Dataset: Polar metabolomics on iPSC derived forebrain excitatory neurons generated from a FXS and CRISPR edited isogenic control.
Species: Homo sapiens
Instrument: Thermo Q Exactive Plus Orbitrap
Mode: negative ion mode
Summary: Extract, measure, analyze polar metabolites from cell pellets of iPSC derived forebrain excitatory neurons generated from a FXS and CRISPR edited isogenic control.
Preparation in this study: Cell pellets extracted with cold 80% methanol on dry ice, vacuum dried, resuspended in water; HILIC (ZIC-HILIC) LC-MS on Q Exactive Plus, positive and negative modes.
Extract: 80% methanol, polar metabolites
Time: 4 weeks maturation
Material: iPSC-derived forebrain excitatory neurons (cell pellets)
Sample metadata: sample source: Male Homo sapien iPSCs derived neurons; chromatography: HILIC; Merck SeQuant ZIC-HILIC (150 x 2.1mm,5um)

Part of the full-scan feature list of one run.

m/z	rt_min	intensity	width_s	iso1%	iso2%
513.147	5.99	5.4e4	28	-	-
116.049	6.01	1.6e5	17	-	-
126.019	6.01	1.1e5	23	-	-
118.004	6.01	9.0e4	19	-	-
144.029	6.01	8.8e4	16	-	-
106.043	6.01	6.7e4	6	-	-
489.035	6.01	6.4e4	9	-	-
221.104	6.01	4.9e4	10	-	-
419.043	6.01	4.3e4	9	-	-
281.116	6.01	4.1e4	22	-	-
544.176	6.01	3.6e4	9	-	-
123.038	6.03	4.2e4	6	-	-
299.066	6.04	5.3e4	26	-	-
676.179	6.04	4.4e4	13	28	-
689.236	6.04	3.8e4	9	-	-
161.082	6.06	2.1e5	27	-	-
228.089	6.06	2.0e5	25	-	-
188.057	6.06	1.9e5	27	-	-
155.035	6.06	1.9e5	26	-	-
211.073	6.06	1.5e5	17	-	-
143.035	6.06	1.4e5	16	-	-
115.029	6.06	1.2e5	20	-	-
226.073	6.06	1.1e5	20	-	-
197.082	6.06	9.0e4	20	-	-
195.067	6.06	8.7e4	6	-	-
158.054	6.06	8.3e4	29	-	-
117.045	6.06	7.9e4	30	-	-
108.032	6.06	7.7e4	26	-	-
218.068	6.06	7.6e4	36	-	-
174.041	6.06	7.3e4	29	-	-
119.043	6.06	7.3e4	19	-	-
215.068	6.06	7.2e4	20	-	-
220.084	6.06	7.1e4	13	-	-
141.020	6.06	7.1e4	6	-	-
160.070	6.06	7.0e4	33	-	-
187.081	6.06	6.6e4	26	-	-
197.058	6.06	6.1e4	30	-	-
181.051	6.06	5.8e4	20	-	-
178.073	6.06	5.3e4	9	-	-
199.081	6.06	5.2e4	26	-	-
208.062	6.06	5.0e4	7	-	-
276.101	6.06	4.9e4	9	-	-
216.052	6.06	4.9e4	16	-	-
131.060	6.06	4.8e4	9	-	-
163.050	6.06	4.7e4	14	-	-
215.105	6.06	4.7e4	12	-	-
204.078	6.06	4.5e4	16	-	-
253.121	6.06	4.5e4	32	-	-
268.096	6.06	3.9e4	25	-	-
199.098	6.06	3.9e4	9	-	-
263.105	6.06	3.8e4	9	-	-
226.092	6.06	3.8e4	4	-	-
234.100	6.06	3.7e4	19	-	-
175.025	6.06	3.7e4	6	-	-
236.094	6.06	3.6e4	4	-	-
271.131	6.06	3.5e4	7	-	-
280.096	6.06	3.5e4	7	-	-
239.105	6.06	1.4e5	17	-	-
464.167	6.06	5.8e4	11	-	-
259.095	6.06	4.3e4	6	-	-
225.064	6.08	2.7e5	14	12	-
150.030	6.08	2.3e5	26	-	-
417.102	6.08	2.1e5	19	-	-
152.046	6.08	2.1e5	26	-	-
135.067	6.08	2.0e5	26	-	-
138.030	6.08	1.9e5	27	-	-
164.082	6.08	1.8e5	78	-	-
199.073	6.08	1.8e5	20	-	-
147.030	6.08	1.7e5	26	-	-
76.003	6.08	1.7e5	11	-	-
139.050	6.08	1.6e5	26	-	-
151.050	6.08	1.4e5	26	-	-
187.072	6.08	1.3e5	24	-	-
177.041	6.08	1.2e5	13	-	-
429.155	6.08	1.2e5	9	25	-
158.060	6.08	1.2e5	22	-	-
144.019	6.08	1.0e5	11	-	-
115.050	6.08	9.5e4	33	-	-
165.041	6.08	9.0e4	16	-	-
201.089	6.08	8.1e4	35	-	-
217.073	6.08	8.1e4	42	-	-
147.055	6.08	7.7e4	40	-	-
112.050	6.08	7.4e4	42	-	-
153.030	6.08	7.3e4	33	-	-
219.088	6.08	6.8e4	24	-	-
123.066	6.08	6.7e4	19	-	-
190.062	6.08	6.7e4	20	-	-
137.071	6.08	6.6e4	13	-	-
106.044	6.08	6.6e4	6	-	-
95.060	6.08	6.5e4	26	-	-
282.111	6.08	6.3e4	7	-	-
192.077	6.08	6.0e4	6	-	-
217.084	6.08	6.0e4	19	-	-
189.089	6.08	5.8e4	16	-	-
108.044	6.08	5.7e4	65	-	-
151.070	6.08	5.5e4	20	-	-
168.041	6.08	5.0e4	20	-	-
224.057	6.08	4.6e4	6	-	-
244.120	6.08	4.5e4	23	-	-
185.057	6.08	4.1e4	6	-	-
485.146	6.08	3.7e4	12	-	-
139.006	6.11	6.5e4	22	-	-
414.171	6.11	5.7e4	12	24	-
174.055	6.11	5.4e4	10	-	-
215.023	6.11	4.4e4	13	-	-
288.060	6.11	3.7e4	12	-	-
267.066	6.13	1.2e5	33	-	-
231.023	6.13	9.5e4	13	-	-
265.057	6.13	8.3e4	14	7	-
84.044	6.13	6.7e4	20	-	-
124.990	6.13	6.5e4	13	-	-
180.033	6.13	5.8e4	7	-	-
406.127	6.13	4.9e4	11	19	-
167.107	6.13	3.5e4	6	-	-
131.083	6.13	3.4e4	6	-	-
377.048	6.13	3.4e4	10	-	-
418.103	6.13	3.7e4	20	-	-
144.045	6.15	1.3e5	38	-	-
192.066	6.15	4.5e4	6	-	-
207.545	6.18	1.4e5	23	-	-
203.013	6.18	4.1e4	6	-	-
117.020	6.23	2.2e5	7	-	-
115.014	6.23	1.2e5	20	-	-
438.080	6.23	1.0e5	17	-	-
93.044	6.23	8.9e4	23	-	-
143.070	6.23	7.2e4	98	-	-
182.056	6.23	7.1e4	26	-	-
189.089	6.23	6.9e4	4	-	-
136.014	6.23	6.6e4	26	-	-
149.082	6.23	6.2e4	7	-	-
106.036	6.23	6.2e4	6	-	-
186.041	6.23	6.2e4	6	-	-
135.038	6.23	6.0e4	16	-	-
96.044	6.23	5.6e4	19	-	-
178.073	6.23	5.1e4	23	-	-
102.018	6.23	4.4e4	13	-	-
139.014	6.23	4.4e4	28	-	-
106.048	6.23	4.1e4	9	-	-
71.012	6.23	4.1e4	13	-	-
248.079	6.23	4.0e4	7	-	-
192.077	6.23	4.0e4	30	-	-
139.061	6.23	3.9e4	12	-	-
131.060	6.23	3.9e4	16	-	-
149.071	6.23	3.9e4	14	-	-
148.070	6.23	3.8e4	19	-	-
152.082	6.23	3.6e4	6	-	-
188.082	6.23	3.5e4	17	-	-
151.061	6.25	1.2e5	27	-	-
79.029	6.25	9.6e4	17	-	-
100.003	6.25	7.5e4	30	-	-
141.066	6.25	6.5e4	35	-	-
207.088	6.25	6.0e4	7	-	-
137.054	6.25	5.8e4	7	-	-
141.020	6.25	5.7e4	12	-	-
192.088	6.25	4.0e4	6	-	-
269.249	6.25	3.9e4	25	-	-
168.077	6.25	3.8e4	6	-	-
153.066	6.25	3.4e4	13	-	-
460.062	6.25	4.0e4	14	17	-
155.045	6.27	9.6e4	23	-	-
117.020	6.30	8.7e4	4	-	-
145.061	6.30	8.2e4	16	-	-
124.039	6.30	4.7e4	16	-	-
115.003	6.32	4.3e4	25	-	-
115.058	6.32	4.0e4	6	-	-
199.037	6.35	6.9e4	17	-	-
156.942	6.35	6.5e4	26	-	-
130.091	6.35	4.0e4	6	-	-
170.072	6.35	4.0e4	13	-	-
186.041	6.35	3.5e4	7	-	-
164.057	6.35	3.4e4	7	-	-
205.092	6.37	5.7e4	33	-	-
189.041	6.37	4.6e4	30	-	-
106.044	6.37	3.8e4	7	-	-
126.030	6.37	3.6e4	9	-	-
116.927	6.40	1.8e5	82	-	-
162.959	6.40	1.7e5	40	-	-
118.003	6.40	7.0e4	32	-	-
122.966	6.40	5.9e4	52	-	-
80.010	6.40	5.1e4	26	-	-
180.957	6.40	5.0e4	19	-	-
141.030	6.40	4.7e4	15	-	-
220.101	6.40	4.6e4	20	-	-
199.098	6.40	4.4e4	33	-	-
208.062	6.40	4.4e4	9	-	-
151.039	6.40	4.0e4	25	-	-
186.067	6.40	3.9e4	6	-	-
190.081	6.40	3.6e4	6	-	-
221.068	6.40	3.6e4	4	-	-
100.984	6.42	8.9e4	99	-	-
194.905	6.42	7.6e4	82	-	-
243.062	6.42	4.0e4	15	-	-
140.977	6.42	3.8e4	13	-	-
262.908	6.42	3.7e4	13	-	-
149.082	6.42	3.7e4	22	-	-
228.932	6.44	1.1e5	28	-	-
94.040	6.44	8.0e4	12	-	-
222.915	6.44	3.9e4	17	-	-
206.046	6.47	7.7e4	42	-	-
127.075	6.47	5.0e4	26	-	-
123.030	6.47	4.9e4	15	-	-
188.939	6.47	4.2e4	17	-	-
117.019	6.49	1.3e5	4	-	-
312.012	6.49	4.5e4	30	-	-
189.089	6.49	3.9e4	16	-	-
215.104	6.49	3.4e4	6	-	-
129.018	6.52	9.2e4	65	-	-
151.025	6.52	8.7e4	19	-	-
116.066	6.57	1.0e5	9	-	-
173.056	6.57	3.9e4	13	-	-
201.049	6.59	6.4e4	14	-	-
141.066	6.59	5.9e4	19	-	-
174.062	6.59	4.0e4	10	-	-
111.008	6.59	3.5e4	20	-	-
98.035	6.61	8.1e4	17	-	-
156.063	6.61	7.6e4	12	-	-
132.867	6.61	6.1e4	36	-	-
119.035	6.61	5.9e4	9	-	-
262.029	6.61	5.6e4	13	-	-
174.030	6.61	4.7e4	22	-	-
180.033	6.61	4.6e4	20	-	-
187.081	6.61	4.4e4	10	-	-
191.019	6.61	4.0e4	19	-	-
72.008	6.61	3.9e4	12	-	-
221.104	6.61	3.9e4	9	-	-
240.871	6.61	3.7e4	42	-	-
214.054	6.61	3.4e4	7	-	-
117.020	6.64	1.6e5	16	-	-
134.054	6.64	6.3e4	4	-	-
212.057	6.64	5.7e4	13	-	-
214.109	6.64	5.6e4	14	-	-
219.088	6.64	5.6e4	13	-	-
168.049	6.64	5.5e4	82	-	-
186.113	6.64	4.8e4	48	-	-
152.995	6.64	4.4e4	17	-	-
153.066	6.64	4.4e4	6	-	-
84.019	6.64	4.2e4	16	-	-
106.036	6.64	3.9e4	13	-	-
126.030	6.64	3.8e4	16	-	-
139.061	6.64	3.7e4	7	-	-
135.038	6.64	3.6e4	13	-	-
217.084	6.64	3.4e4	6	-	-
97.003	6.66	7.0e4	7	-	-
126.055	6.66	5.0e4	71	-	-
289.071	6.66	3.9e4	12	-	-
290.037	6.66	3.8e4	13	-	-
237.871	6.66	3.4e4	6	-	-
117.068	6.69	1.3e5	14	-	-
199.081	6.69	4.0e4	7	-	-
253.117	6.71	1.1e5	7	-	-
170.118	6.71	5.8e4	13	-	-
116.064	6.71	4.9e4	17	-	-
197.057	6.71	4.6e4	9	-	-
207.088	6.73	5.5e4	12	-	-
131.060	6.73	4.0e4	14	-	-
178.073	6.73	4.0e4	13	-	-
181.051	6.73	4.0e4	9	-	-
116.078	6.73	3.9e4	6	-	-
72.992	6.73	3.8e4	29	-	-
116.075	6.76	1.5e5	13	-	-
187.097	6.76	9.9e4	29	-	-
116.076	6.76	6.2e4	11	-	-
79.956	6.76	4.4e4	20	-	-
79.029	6.78	6.2e4	6	-	-
199.033	6.78	6.1e4	14	-	-
219.098	6.78	5.9e4	23	-	-
297.153	6.78	4.6e4	65	-	-
113.023	6.78	4.1e4	7	-	-
106.048	6.78	3.9e4	11	-	-
282.085	6.78	3.8e4	9	-	-
251.101	6.80	2.4e5	13	8	-
260.013	6.80	9.5e4	14	-	-
116.034	6.80	3.6e4	9	-	-
322.069	6.81	5.5e4	6	-	-
173.957	6.83	7.5e4	45	-	-
288.022	6.83	6.4e4	12	-	-
168.033	6.83	6.1e4	17	-	-
272.078	6.83	5.0e4	19	-	-
144.066	6.83	4.5e4	27	-	-
254.015	6.83	3.8e4	10	-	-
104.034	6.83	3.7e4	16	-	-
152.001	6.85	2.2e5	34	-	-
114.050	6.85	2.0e5	7	-	-
115.052	6.85	9.4e4	6	-	-
154.048	6.85	8.8e4	14	-	-
139.006	6.85	7.3e4	36	-	-
154.086	6.85	5.7e4	117	-	-
77.968	6.85	5.1e4	72	-	-
291.094	6.85	4.3e4	11	-	-
192.066	6.85	4.2e4	16	-	-
115.003	6.85	3.6e4	11	-	-
306.120	6.86	1.0e5	20	-	-
340.104	6.86	5.9e4	17	-	-
154.946	6.88	2.3e5	72	-	-
114.058	6.88	2.2e5	11	-	-
235.121	6.88	2.1e5	84	-	-
114.042	6.88	9.7e4	11	-	-
117.019	6.88	7.7e4	6	-	-
180.033	6.88	6.8e4	20	-	-
137.046	6.88	5.8e4	9	-	-
114.094	6.88	5.7e4	7	-	-
114.062	6.88	5.4e4	11	-	-
127.075	6.88	4.8e4	11	-	-
170.081	6.88	4.8e4	21	-	-
325.144	6.88	4.8e4	17	12	-
151.039	6.88	4.3e4	50	-	-
269.099	6.88	4.2e4	14	-	-
135.049	6.88	3.9e4	9	-	-
78.966	6.88	3.8e4	11	-	-
95.979	6.90	1.4e5	95	-	-
132.029	6.90	1.2e5	19	-	-
221.154	6.90	8.8e4	52	-	-
128.009	6.90	8.0e4	13	-	-
188.023	6.90	6.3e4	16	-	-
172.046	6.90	6.2e4	26	-	-
265.148	6.90	4.6e4	72	-	-
294.135	6.90	4.1e4	16	-	-
200.023	6.90	3.4e4	13	-	-
146.965	6.92	2.7e5	37	-	-
105.018	6.92	1.3e5	17	-	-
96.976	6.92	1.1e5	104	-	-
174.954	6.92	4.4e4	40	-	-
124.006	6.92	4.4e4	11	-	-
140.985	6.92	4.1e4	21	-	-
427.086	6.92	4.0e4	14	-	-
158.126	6.92	3.8e4	10	-	-
242.041	6.95	1.4e5	20	-	-
163.039	6.95	1.0e5	11	-	-
317.112	6.95	1.0e5	12	10	-
166.017	6.95	4.9e4	21	-	-
341.109	6.95	4.8e4	33	-	-
94.037	6.95	4.3e4	56	-	-
203.082	6.95	3.6e4	13	-	-
235.134	6.95	3.5e4	35	-	-
339.094	6.95	5.1e4	12	-	-
115.052	6.97	1.6e5	7	-	-
102.055	6.97	1.4e5	168	-	-
165.091	6.97	9.0e4	106	-	-
116.062	6.97	7.2e4	4	-	-
300.026	6.97	6.7e4	13	-	-
203.013	6.97	5.5e4	59	-	-
167.107	6.97	5.4e4	48	-	-
113.023	6.97	4.4e4	9	-	-
156.066	6.97	3.8e4	16	-	-
119.049	6.97	3.7e4	6	-	-
391.155	6.98	1.2e5	11	-	-
265.044	7.00	2.6e5	13	14	-
116.059	7.00	1.9e5	13	-	-
354.032	7.00	1.5e5	13	-	-
405.105	7.00	9.5e4	13	23	-
103.998	7.00	7.9e4	109	-	-
138.022	7.00	7.4e4	10	-	-
135.038	7.00	4.4e4	10	-	-
139.014	7.00	3.7e4	7	-	-
107.049	7.00	3.7e4	17	-	-
115.002	7.00	3.7e4	14	-	-
404.105	7.00	3.6e4	17	-	-
168.041	7.00	3.5e4	10	-	-
165.018	7.02	7.9e4	74	-	-
258.099	7.02	4.5e4	17	-	-
150.055	7.02	3.8e4	19	-	-
419.155	7.02	1.1e5	11	20	-
301.077	7.04	2.5e5	16	-	-
117.020	7.04	1.9e5	7	-	-
94.003	7.04	1.7e5	7	-	-
198.088	7.04	1.2e5	19	-	-
154.098	7.04	8.4e4	17	-	-
308.013	7.04	6.5e4	20	-	-
220.083	7.04	6.3e4	5	-	-
123.901	7.04	4.8e4	42	-	-
114.095	7.04	4.8e4	10	-	-
207.088	7.04	4.4e4	13	-	-
124.039	7.04	4.0e4	40	-	-
72.992	7.04	3.8e4	10	-	-
126.030	7.04	3.7e4	12	-	-
137.071	7.04	3.7e4	14	-	-
254.116	7.04	3.6e4	6	-	-
135.044	7.07	1.6e5	43	-	-
159.030	7.07	1.5e5	10	-	-
147.030	7.07	1.4e5	6	-	-
114.019	7.07	1.4e5	11	-	-
199.073	7.07	1.3e5	11	-	-
151.061	7.07	1.1e5	11	-	-
241.084	7.07	1.1e5	8	-	-
165.077	7.07	1.1e5	17	-	-
132.019	7.07	1.1e5	20	-	-
143.035	7.07	1.1e5	11	-	-
229.084	7.07	9.7e4	9	-	-
223.073	7.07	9.4e4	9	-	-
187.073	7.07	9.0e4	9	-	-
172.051	7.07	8.8e4	7	-	-
201.089	7.07	8.8e4	16	-	-
104.024	7.07	8.5e4	11	-	-
144.019	7.07	7.8e4	9	-	-
137.046	7.07	7.7e4	14	-	-
182.046	7.07	7.7e4	14	-	-
212.057	7.07	7.6e4	16	-	-
100.003	7.07	7.5e4	6	-	-
238.072	7.07	7.5e4	7	-	-
217.096	7.07	7.4e4	17	-	-
